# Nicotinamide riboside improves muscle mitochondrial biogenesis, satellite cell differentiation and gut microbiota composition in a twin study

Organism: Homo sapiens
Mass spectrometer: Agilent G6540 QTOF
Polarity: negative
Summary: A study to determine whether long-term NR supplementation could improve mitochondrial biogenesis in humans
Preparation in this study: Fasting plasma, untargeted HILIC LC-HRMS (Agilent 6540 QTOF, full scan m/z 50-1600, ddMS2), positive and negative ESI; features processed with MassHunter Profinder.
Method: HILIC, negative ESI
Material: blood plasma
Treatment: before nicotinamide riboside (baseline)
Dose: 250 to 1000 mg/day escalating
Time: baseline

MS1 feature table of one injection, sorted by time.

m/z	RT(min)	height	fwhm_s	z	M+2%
699.006	3.69	1.0e3	7	-	-
681.001	3.69	9.9e2	46	-	-
346.996	3.69	9.3e2	18	-	-
405.004	3.69	9.0e2	6	-	-
240.991	3.69	8.9e2	26	-	-
590.995	3.69	8.9e2	6	-	-
649.006	3.69	8.7e2	4	-	-
454.999	3.70	1.1e3	31	-	-
306.996	3.70	1.1e3	32	-	-
550.999	3.70	1.1e3	4	-	-
659.000	3.70	9.4e2	31	-	-
320.999	3.70	9.3e2	6	-	-
252.992	3.70	9.0e2	21	-	-
556.999	3.70	8.9e2	22	-	-
357.056	3.70	8.3e2	5	-	-
602.999	3.71	1.1e3	68	-	-
362.989	3.71	1.1e3	10	-	-
370.993	3.71	1.1e3	15	-	-
382.995	3.71	1.1e3	20	-	-
706.999	3.71	9.5e2	31	-	-
549.006	3.71	9.3e2	7	-	-
568.994	3.71	8.7e2	6	-	-
787.001	3.71	8.6e2	13	-	-
488.993	3.72	1.1e3	17	-	-
460.998	3.72	1.1e3	16	-	-
406.998	3.72	1.1e3	2	-	-
314.995	3.72	1.0e3	7	-	-
354.991	3.72	9.2e2	6	-	-
499.003	3.73	1.1e3	9	-	-
474.997	3.73	1.1e3	12	-	-
316.997	3.73	9.6e2	10	-	-
755.003	3.73	9.1e2	66	-	-
290.988	3.73	8.4e2	23	-	-
689.009	3.73	8.3e2	8	-	-
925.012	3.73	8.1e2	6	-	-
538.993	3.74	1.0e3	31	-	-
414.993	3.74	8.6e2	3	-	-
334.986	3.74	8.4e2	6	-	-
494.996	3.75	1.0e3	13	-	-
487.002	3.75	9.5e2	4	-	-
442.995	3.75	9.0e2	12	-	-
683.004	3.75	9.0e2	4	-	-
356.991	3.75	8.5e2	5	-	-
468.994	3.76	1.2e3	20	-	-
456.996	3.76	1.0e3	14	-	-
448.998	3.76	1.0e3	8	-	-
332.996	3.76	9.8e2	26	-	-
480.999	3.76	9.3e2	8	-	-
378.998	3.76	8.6e2	12	-	-
454.993	3.77	1.2e3	9	-	-
735.003	3.77	9.4e2	57	-	-
708.999	3.77	8.4e2	14	-	-
518.994	3.78	1.2e3	11	-	-
476.995	3.78	1.2e3	53	-	-
622.998	3.78	1.0e3	17	-	-
547.003	3.78	1.0e3	9	-	-
819.002	3.78	9.0e2	17	-	-
849.003	3.78	8.4e2	10	-	-
524.993	3.78	8.2e2	6	-	-
312.991	3.78	8.2e2	21	-	-
717.001	3.78	8.1e2	6	-	-
396.994	3.79	1.2e3	49	-	-
466.997	3.79	1.1e3	24	-	-
314.992	3.79	1.1e3	7	-	-
430.994	3.79	1.1e3	15	-	-
259.001	3.79	1.1e3	9	-	-
492.996	3.79	1.0e3	26	-	-
422.995	3.79	1.0e3	6	-	-
464.994	3.79	9.8e2	9	-	-
528.997	3.79	9.4e2	17	-	-
344.993	3.79	9.3e2	5	-	-
670.995	3.79	8.9e2	7	-	-
422.999	3.80	1.2e3	41	-	-
546.997	3.80	1.1e3	31	-	-
773.002	3.80	1.0e3	43	-	-
610.995	3.80	9.0e2	17	-	-
348.997	3.80	9.0e2	15	-	-
777.005	3.80	8.6e2	15	-	-
426.990	3.81	1.1e3	35	-	-
586.998	3.81	1.1e3	26	-	-
482.997	3.81	1.0e3	55	-	-
316.985	3.81	8.9e2	6	-	-
909.001	3.81	8.4e2	27	-	-
558.993	3.82	1.2e3	34	-	-
594.999	3.82	1.0e3	8	-	-
212.995	3.82	8.2e2	10	-	-
438.996	3.83	1.1e3	41	-	-
390.995	3.83	1.1e3	4	-	-
486.993	3.83	1.1e3	17	-	-
478.996	3.83	1.0e3	6	-	-
348.990	3.83	9.8e2	7	-	-
554.993	3.83	9.3e2	8	-	-
612.996	3.83	8.3e2	7	-	-
432.996	3.84	1.2e3	19	-	-
296.998	3.84	1.1e3	34	-	-
302.991	3.84	1.1e3	24	-	-
352.990	3.84	9.9e2	10	-	-
675.002	3.84	9.4e2	39	-	-
649.004	3.84	9.2e2	7	-	-
280.985	3.84	8.5e2	9	-	-
404.999	3.84	8.1e2	12	-	-
452.999	3.85	1.1e3	7	-	-
420.995	3.85	9.8e2	15	-	-
596.999	3.85	9.8e2	20	-	-
630.998	3.85	9.1e2	26	-	-
338.995	3.86	1.3e3	20	-	-
484.996	3.86	1.2e3	37	-	-
226.994	3.86	1.1e3	28	-	-
506.992	3.86	1.1e3	15	-	-
817.004	3.86	8.1e2	25	-	-
250.995	3.87	1.2e3	41	-	-
584.998	3.87	1.1e3	20	-	-
534.990	3.87	1.0e3	4	-	-
372.994	3.87	9.9e2	16	-	-
274.990	3.87	9.4e2	6	-	-
113.989	3.87	8.6e2	13	-	-
1033.991	3.87	8.6e2	17	-	-
320.997	3.87	8.2e2	11	-	-
436.995	3.88	1.3e3	26	-	-
503.000	3.88	1.1e3	20	-	-
340.995	3.88	1.1e3	10	-	-
550.992	3.88	1.0e3	21	-	-
543.003	3.88	1.0e3	2	-	-
392.991	3.88	1.0e3	15	-	-
619.000	3.88	1.0e3	43	-	-
745.001	3.88	9.7e2	13	-	-
496.996	3.88	9.1e2	18	-	-
865.008	3.88	8.3e2	44	-	-
342.985	3.88	8.1e2	9	-	-
230.988	3.89	1.1e3	10	-	-
552.991	3.89	1.1e3	9	-	-
646.996	3.89	1.1e3	8	-	-
380.993	3.89	1.0e3	13	-	-
608.994	3.89	1.0e3	12	-	-
366.998	3.89	9.5e2	12	-	-
259.001	3.89	9.2e2	8	-	-
304.985	3.89	8.6e2	10	-	-
564.997	3.90	1.1e3	38	-	-
540.993	3.90	1.1e3	10	-	-
516.998	3.90	9.5e2	8	-	-
504.996	3.91	1.1e3	9	-	-
414.998	3.91	1.1e3	14	-	-
354.987	3.91	1.1e3	9	-	-
348.996	3.91	9.3e2	7	-	-
620.989	3.91	8.9e2	12	-	-
771.004	3.91	8.1e2	35	-	-
316.990	3.92	9.5e2	2	-	-
312.992	3.92	9.1e2	12	-	-
637.003	3.92	9.0e2	13	-	-
456.990	3.93	1.2e3	5	-	-
314.990	3.93	1.1e3	16	-	-
412.995	3.93	8.8e2	12	-	-
705.003	3.93	8.4e2	28	-	-
679.004	3.93	8.2e2	23	-	-
362.991	3.93	8.1e2	10	-	-
688.999	3.94	1.0e3	19	-	-
853.014	3.94	1.0e3	5	-	-
336.989	3.94	1.0e3	9	-	-
274.995	3.94	9.7e2	21	-	-
447.001	3.94	8.8e2	15	-	-
709.008	3.94	8.1e2	10	-	-
180.990	3.95	9.7e2	13	-	-
330.990	3.95	9.6e2	6	-	-
845.002	3.95	9.5e2	30	-	-
512.995	3.95	8.9e2	5	-	-
490.995	3.96	1.1e3	16	-	-
478.992	3.96	1.1e3	5	-	-
480.996	3.96	1.1e3	14	-	-
722.999	3.96	9.8e2	13	-	-
606.998	3.96	9.5e2	4	-	-
475.000	3.96	9.0e2	9	-	-
829.004	3.96	8.3e2	18	-	-
590.998	3.97	1.0e3	28	-	-
460.993	3.97	9.3e2	6	-	-
226.992	3.97	8.5e2	7	-	-
767.002	3.97	8.2e2	15	-	-
506.996	3.98	1.2e3	20	-	-
484.991	3.98	1.1e3	7	-	-
508.994	3.98	1.1e3	11	-	-
452.993	3.98	1.1e3	7	-	-
542.994	3.98	8.7e2	10	-	-
310.993	3.98	8.6e2	17	-	-
715.000	3.98	8.4e2	15	-	-
424.992	3.99	1.1e3	28	-	-
694.993	3.99	1.0e3	7	-	-
482.991	3.99	9.6e2	4	-	-
711.006	3.99	9.1e2	31	-	-
236.982	3.99	8.5e2	7	-	-
641.002	3.99	8.4e2	12	-	-
660.998	3.99	8.4e2	7	-	-
739.004	3.99	8.4e2	6	-	-
843.008	3.99	8.3e2	14	-	-
384.995	4.00	1.2e3	47	-	-
733.004	4.00	1.0e3	49	-	-
633.001	4.00	9.7e2	56	-	-
639.001	4.00	9.1e2	10	-	-
487.001	4.01	1.3e3	13	-	-
575.001	4.01	1.1e3	29	-	-
655.002	4.01	1.1e3	23	-	-
647.002	4.01	1.0e3	34	-	-
588.998	4.01	9.8e2	37	-	-
777.008	4.01	8.3e2	8	-	-
626.998	4.02	1.1e3	23	-	-
454.999	4.02	1.1e3	17	-	-
230.990	4.02	1.0e3	10	-	-
370.997	4.02	9.8e2	9	-	-
569.000	4.02	9.8e2	17	-	-
582.994	4.02	9.2e2	4	-	-
791.004	4.02	9.1e2	30	-	-
585.002	4.02	8.6e2	9	-	-
762.999	4.02	8.6e2	16	-	-
549.000	4.03	1.2e3	32	-	-
653.009	4.03	1.2e3	7	-	-
544.996	4.03	1.1e3	18	-	-
702.999	4.03	1.0e3	17	-	-
330.982	4.03	1.0e3	6	-	-
444.988	4.03	1.0e3	15	-	-
721.003	4.03	8.8e2	41	-	-
541.000	4.04	1.1e3	4	-	-
600.998	4.04	1.1e3	51	-	-
434.999	4.04	1.1e3	15	-	-
839.008	4.04	1.0e3	29	-	-
336.993	4.04	9.5e2	7	-	-
341.002	4.04	9.4e2	7	-	-
360.997	4.04	9.1e2	4	-	-
505.006	4.06	1.1e3	9	-	-
557.000	4.06	1.0e3	10	-	-
518.996	4.06	9.5e2	18	-	-
783.006	4.06	9.4e2	41	-	-
691.003	4.06	9.4e2	15	-	-
164.071	4.06	8.4e2	4	-	-
671.003	4.07	9.8e2	37	-	-
611.001	4.07	9.3e2	29	-	-
392.991	4.08	1.3e3	7	-	-
572.998	4.08	1.2e3	26	-	-
430.998	4.08	1.2e3	7	-	-
309.000	4.08	1.1e3	12	-	-
162.984	4.08	1.1e3	7	-	-
661.008	4.08	9.8e2	10	-	-
797.004	4.08	9.4e2	40	-	-
336.987	4.08	9.3e2	6	-	-
493.001	4.08	8.9e2	11	-	-
713.003	4.08	8.6e2	16	-	-
682.996	4.08	8.6e2	4	-	-
709.000	4.08	8.5e2	7	-	-
522.997	4.09	1.3e3	43	-	-
520.997	4.09	1.2e3	7	-	-
405.003	4.09	1.1e3	7	-	-
657.001	4.09	9.9e2	48	-	-
624.998	4.09	9.4e2	36	-	-
669.004	4.09	9.2e2	28	-	-
857.010	4.09	9.1e2	10	-	-
488.995	4.10	1.2e3	34	-	-
378.999	4.10	1.1e3	14	-	-
468.994	4.10	1.1e3	31	-	-
466.997	4.10	1.0e3	29	-	-
583.003	4.10	1.0e3	12	-	-
236.982	4.10	1.0e3	5	-	-
598.995	4.10	9.7e2	5	-	-
284.996	4.10	9.5e2	13	-	-
422.995	4.10	9.1e2	6	-	-
883.009	4.10	8.6e2	23	-	-
607.001	4.10	8.4e2	11	-	-
416.998	4.11	1.2e3	34	-	-
324.993	4.11	1.1e3	6	-	-
318.986	4.11	1.1e3	9	-	-
543.002	4.11	9.3e2	3	-	-
849.003	4.11	9.1e2	36	-	-
775.011	4.11	8.4e2	11	-	-
686.999	4.12	1.1e3	13	-	-
547.003	4.12	9.0e2	6	-	-
837.004	4.12	8.4e2	27	-	-
498.997	4.13	1.0e3	6	-	-
406.993	4.13	1.0e3	11	-	-
617.005	4.13	9.1e2	4	-	-
693.003	4.13	9.1e2	23	-	-
723.005	4.13	8.8e2	28	-	-
119.036	4.13	8.7e2	29	-	-
861.005	4.13	8.5e2	32	-	-
490.996	4.14	1.1e3	27	-	-
598.998	4.14	1.1e3	26	-	-
456.995	4.14	1.0e3	20	-	-
676.998	4.14	1.0e3	21	-	-
448.997	4.14	1.0e3	31	-	-
502.996	4.14	9.7e2	6	-	-
288.997	4.14	8.8e2	11	-	-
399.000	4.14	8.8e2	11	-	-
763.004	4.14	8.4e2	25	-	-
623.000	4.15	1.1e3	28	-	-
462.995	4.15	1.1e3	29	-	-
614.999	4.15	1.1e3	62	-	-
394.987	4.15	1.1e3	23	-	-
340.998	4.15	1.1e3	15	-	-
492.994	4.15	1.0e3	31	-	-
392.989	4.15	9.9e2	7	-	-
753.005	4.15	9.6e2	35	-	-
574.993	4.15	9.4e2	6	-	-
788.995	4.15	8.9e2	4	-	-
811.005	4.15	8.2e2	42	-	-
352.993	4.16	1.3e3	12	-	-
510.998	4.16	1.2e3	68	-	-
551.001	4.16	1.2e3	21	-	-
426.993	4.16	1.1e3	9	-	-
332.998	4.16	1.1e3	6	-	-
428.995	4.16	1.1e3	39	-	-
659.008	4.16	1.0e3	6	-	-
342.988	4.16	1.0e3	6	-	-
649.002	4.16	1.0e3	32	-	-
653.000	4.16	9.6e2	27	-	-
761.006	4.16	9.3e2	40	-	-
410.988	4.16	9.3e2	6	-	-
707.004	4.16	9.3e2	11	-	-
621.002	4.16	8.9e2	18	-	-
805.005	4.16	8.8e2	34	-	-
741.005	4.16	8.8e2	24	-	-
739.012	4.16	8.5e2	10	-	-
521.003	4.16	8.2e2	7	-	-
504.997	4.17	1.1e3	26	-	-
346.994	4.17	1.1e3	9	-	-
536.999	4.17	1.1e3	28	-	-
596.996	4.17	1.0e3	12	-	-
302.990	4.17	9.8e2	9	-	-
609.000	4.17	9.5e2	24	-	-
626.996	4.17	9.5e2	4	-	-
380.993	4.17	9.4e2	26	-	-
691.008	4.17	9.3e2	5	-	-
699.004	4.17	9.3e2	28	-	-
767.004	4.17	9.1e2	10	-	-
819.015	4.17	8.9e2	9	-	-
382.995	4.18	1.2e3	24	-	-
516.998	4.18	1.2e3	16	-	-
386.992	4.18	1.2e3	30	-	-
627.003	4.18	1.1e3	18	-	-
432.996	4.18	1.1e3	20	-	-
679.006	4.18	1.0e3	15	-	-
729.002	4.18	1.0e3	35	-	-
346.998	4.18	9.4e2	7	-	-
843.002	4.18	9.1e2	25	-	-
378.992	4.18	9.1e2	4	-	-
283.001	4.18	8.7e2	6	-	-
552.998	4.19	1.2e3	27	-	-
500.997	4.19	1.2e3	20	-	-
685.005	4.19	1.1e3	13	-	-
434.994	4.19	1.0e3	12	-	-
785.005	4.19	1.0e3	17	-	-
562.998	4.19	1.0e3	25	-	-
480.999	4.19	9.6e2	9	-	-
484.996	4.19	9.5e2	25	-	-
442.993	4.19	9.0e2	17	-	-
786.999	4.19	8.4e2	13	-	-
687.001	4.19	8.3e2	29	-	-
620.995	4.19	8.3e2	8	-	-
336.992	4.20	1.2e3	24	-	-
314.994	4.20	1.2e3	11	-	-
446.993	4.20	1.0e3	6	-	-
642.994	4.20	1.0e3	2	-	-
747.004	4.20	9.9e2	43	-	-
478.998	4.20	9.4e2	15	-	-
538.999	4.20	9.3e2	14	-	-
424.995	4.20	8.3e2	12	-	-
749.001	4.20	8.1e2	18	-	-
352.987	4.21	1.1e3	5	-	-
296.998	4.21	1.1e3	7	-	-
423.002	4.21	1.1e3	10	-	-
631.000	4.21	1.1e3	28	-	-
366.995	4.21	1.0e3	28	-	-
663.004	4.21	9.7e2	24	-	-
439.001	4.21	9.3e2	7	-	-
725.003	4.21	8.4e2	18	-	-
322.992	4.21	8.2e2	7	-	-
376.991	4.22	1.2e3	13	-	-
414.998	4.22	1.2e3	7	-	-
203.083	4.22	1.1e3	4	-	-
528.995	4.22	1.0e3	9	-	-
524.995	4.22	1.0e3	25	-	-
286.992	4.22	9.8e2	14	-	-
230.988	4.22	9.7e2	15	-	-
330.987	4.22	9.6e2	10	-	-
863.005	4.22	9.1e2	7	-	-
759.004	4.22	8.1e2	34	-	-
452.999	4.23	1.2e3	14	-	-
560.999	4.23	1.0e3	48	-	-
486.999	4.23	9.9e2	9	-	-
565.000	4.23	9.7e2	28	-	-
514.998	4.23	9.5e2	42	-	-
264.994	4.23	9.5e2	4	-	-
594.995	4.23	9.4e2	17	-	-
312.991	4.23	8.9e2	6	-	-
716.999	4.23	8.5e2	32	-	-
795.003	4.23	8.1e2	16	-	-
412.993	4.24	1.0e3	9	-	-
370.995	4.24	9.5e2	28	-	-
252.991	4.24	9.3e2	26	-	-
815.002	4.24	8.5e2	12	-	-
709.006	4.24	8.2e2	13	-	-
658.997	4.24	8.2e2	12	-	-
400.994	4.25	1.3e3	32	-	-
779.004	4.25	9.9e2	33	-	-
314.991	4.25	9.7e2	7	-	-
446.999	4.25	9.4e2	7	-	-
